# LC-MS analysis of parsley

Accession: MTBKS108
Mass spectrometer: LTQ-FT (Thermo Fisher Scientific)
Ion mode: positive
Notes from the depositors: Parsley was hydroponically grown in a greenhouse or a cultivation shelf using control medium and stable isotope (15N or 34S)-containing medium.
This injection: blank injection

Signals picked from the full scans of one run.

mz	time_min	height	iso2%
502.6206	50.04	5.4e3	-
614.3382	50.07	8.3e3	-
502.6418	50.07	4.4e3	-
552.8774	50.11	5.9e3	-
614.2907	50.11	4.6e3	-
302.0197	50.15	4.4e3	-
227.9827	50.19	5.2e3	-
614.3268	50.30	8.6e3	-
502.6328	50.30	4.7e3	-
198.1852	50.30	4.3e3	-
552.8880	50.38	8.7e3	-
552.9038	50.42	7.0e3	-
789.8251	50.45	4.5e3	-
552.8774	50.49	7.5e3	-
249.2059	50.49	4.0e3	-
614.3089	50.53	8.7e3	-
614.3344	50.57	7.8e3	-
552.8629	50.65	6.6e3	-
691.0783	50.65	5.9e3	-
502.6013	50.65	4.0e3	-
198.1852	50.68	5.0e3	-
614.2999	50.68	4.4e3	-
552.8802	50.72	6.4e3	-
502.6383	50.76	5.3e3	-
614.3532	50.80	7.1e3	-
691.0940	50.84	7.7e3	-
249.2059	50.84	5.2e3	-
552.9086	51.00	4.3e3	-
614.3458	51.08	8.7e3	-
552.9161	51.08	8.3e3	-
502.6483	51.08	5.1e3	-
552.8825	51.19	5.7e3	-
614.2939	51.19	4.6e3	-
691.1247	51.23	7.5e3	-
198.1852	51.30	4.4e3	-
199.0290	51.30	4.2e3	-
324.2068	51.34	1.3e4	-
502.6337	51.38	6.0e3	-
789.8317	51.42	4.7e3	-
614.3271	51.45	1.0e4	-
552.8961	51.45	9.1e3	-
691.1135	51.45	8.8e3	-
502.6278	51.49	6.3e3	-
1105.7515	51.49	4.2e3	-
614.2959	51.53	1.0e4	-
691.0792	51.53	8.1e3	-
502.6096	51.53	5.9e3	-
789.8047	51.53	4.4e3	-
394.9119	51.53	4.0e3	-
1382.1126	51.53	4.0e3	-
552.8685	51.57	8.9e3	-
614.3057	51.64	5.3e3	-
552.8768	51.64	4.8e3	-
691.0897	51.64	4.2e3	-
249.2059	51.64	4.2e3	-
614.3454	51.68	1.0e4	-
391.2840	51.79	8.5e3	-
198.1852	51.79	5.1e3	-
563.4876	51.83	3.9e3	-
614.3349	51.87	1.1e4	-
502.6426	51.87	6.2e3	-
789.8596	51.87	5.4e3	-
1105.7687	51.90	3.9e3	-
1382.1807	51.94	4.4e3	-
552.9008	51.98	9.4e3	-
324.2068	52.05	1.4e4	-
614.3099	52.13	9.4e3	-
1382.1343	52.17	4.8e3	-
1105.7286	52.17	4.1e3	-
249.2059	52.21	4.5e3	-
691.0993	52.28	7.9e3	-
789.8234	52.28	4.4e3	-
614.2941	52.32	5.0e3	-
502.6431	52.36	4.8e3	-
324.2067	52.40	1.2e4	-
691.1222	52.43	7.8e3	-
1382.1973	52.43	4.2e3	-
1105.7717	52.43	4.0e3	-
552.8720	52.47	8.0e3	-
481.1345	52.54	5.6e3	-
1382.1493	52.54	4.3e3	-
789.8449	52.58	5.2e3	-
324.2068	52.62	1.3e4	-
691.0879	52.62	6.7e3	-
552.8654	52.66	9.6e3	-
502.6095	52.66	5.9e3	-
394.9080	52.66	3.9e3	-
614.3192	52.70	9.1e3	-
552.8915	52.70	8.2e3	-
691.0946	52.73	5.3e3	-
394.9291	52.81	3.9e3	-
614.3436	52.88	8.1e3	-
1105.7808	52.88	4.1e3	-
614.3315	52.92	1.0e4	-
552.9069	52.92	9.3e3	-
502.6445	52.92	5.9e3	-
789.8564	52.92	5.7e3	-
614.3181	52.99	9.2e3	-
198.1851	52.99	4.8e3	-
614.3077	53.03	9.1e3	-
552.8897	53.03	8.3e3	-
552.8790	53.03	7.9e3	-
691.0929	53.03	6.9e3	-
789.8250	53.03	5.3e3	-
502.6190	53.03	4.9e3	-
691.1046	53.07	8.0e3	-
207.1591	53.11	4.9e3	-
789.8403	53.15	4.9e3	-
552.8981	53.18	9.3e3	-
502.6364	53.22	6.5e3	-
614.3440	53.29	9.6e3	-
552.9110	53.29	8.1e3	-
199.0292	53.29	4.4e3	-
391.2840	53.33	6.6e3	-
324.2068	53.37	1.3e4	-
552.8710	53.41	9.9e3	-
502.6130	53.41	6.7e3	-
198.1848	53.41	5.2e3	-
249.2059	53.41	4.4e3	-
394.9118	53.41	4.3e3	-
614.3006	53.44	1.1e4	-
691.0843	53.44	8.5e3	-
789.8093	53.44	5.3e3	-
614.3108	53.52	1.2e4	-
552.8816	53.52	9.6e3	-
502.6093	53.52	5.7e3	-
460.7362	53.52	4.0e3	-
368.5898	53.52	3.9e3	-
249.2059	53.52	3.9e3	-
324.2068	53.56	1.3e4	-
502.6208	53.56	7.5e3	-
789.8227	53.56	5.0e3	-
921.4593	53.56	3.9e3	-
1382.1237	53.64	4.6e3	-
691.1069	53.67	8.6e3	-
483.7225	53.71	4.1e3	-
614.3435	53.86	5.9e3	-
691.1350	53.86	4.4e3	-
249.2057	53.86	4.1e3	-
614.3168	53.90	1.1e4	-
552.8880	53.90	9.5e3	-
502.6264	53.90	6.2e3	-
789.8307	53.90	5.8e3	-
614.3331	53.97	9.0e3	-
691.1225	53.97	7.9e3	-
552.9014	53.97	7.8e3	-
789.8499	53.97	5.1e3	-
502.6405	53.97	5.1e3	-
198.1850	54.05	3.9e3	-
1382.1583	54.08	5.0e3	-
1105.7427	54.08	4.6e3	-
614.2864	54.16	9.5e3	-
691.0694	54.16	8.4e3	-
552.8611	54.16	8.2e3	-
502.6025	54.16	5.2e3	-
691.0856	54.19	8.8e3	-
614.3027	54.23	1.1e4	-
552.8742	54.23	9.3e3	-
502.6146	54.23	6.8e3	-
394.9120	54.23	4.2e3	-
249.2059	54.27	4.4e3	-
502.6300	54.38	4.3e3	-
1105.7386	54.42	4.2e3	-
552.8648	54.46	7.9e3	-
502.6091	54.46	5.6e3	-
614.3239	54.57	1.2e4	-
502.6320	54.57	6.7e3	-
1382.1809	54.61	5.0e3	-
789.8416	54.61	5.0e3	-
249.2060	54.64	4.5e3	-
614.3334	54.68	1.1e4	-
552.9015	54.68	9.6e3	-
691.1227	54.68	9.5e3	-
502.6390	54.68	6.4e3	-
789.8542	54.68	5.3e3	-
394.9280	54.76	4.3e3	-
324.2068	54.80	1.4e4	-
198.1847	54.87	4.5e3	-
614.2917	54.90	9.5e3	-
552.8631	54.90	9.1e3	-
691.0755	54.90	8.3e3	-
394.9080	54.90	4.3e3	-
691.0887	54.94	8.6e3	-
614.3040	54.98	1.0e4	-
552.8748	54.98	8.6e3	-
502.6152	54.98	6.2e3	-
614.3324	55.09	1.0e4	-
552.9006	55.09	9.4e3	-
502.6363	55.09	6.2e3	-
198.1849	55.09	4.2e3	-
552.8812	55.16	1.0e4	-
502.6199	55.16	6.6e3	-
394.9182	55.16	4.3e3	-
1382.1606	55.28	4.7e3	-
691.1067	55.32	9.6e3	-
502.6257	55.32	5.8e3	-
921.4598	55.32	4.0e3	-
552.8894	55.35	9.4e3	-
502.6351	55.39	5.2e3	-
552.8706	55.46	5.7e3	-
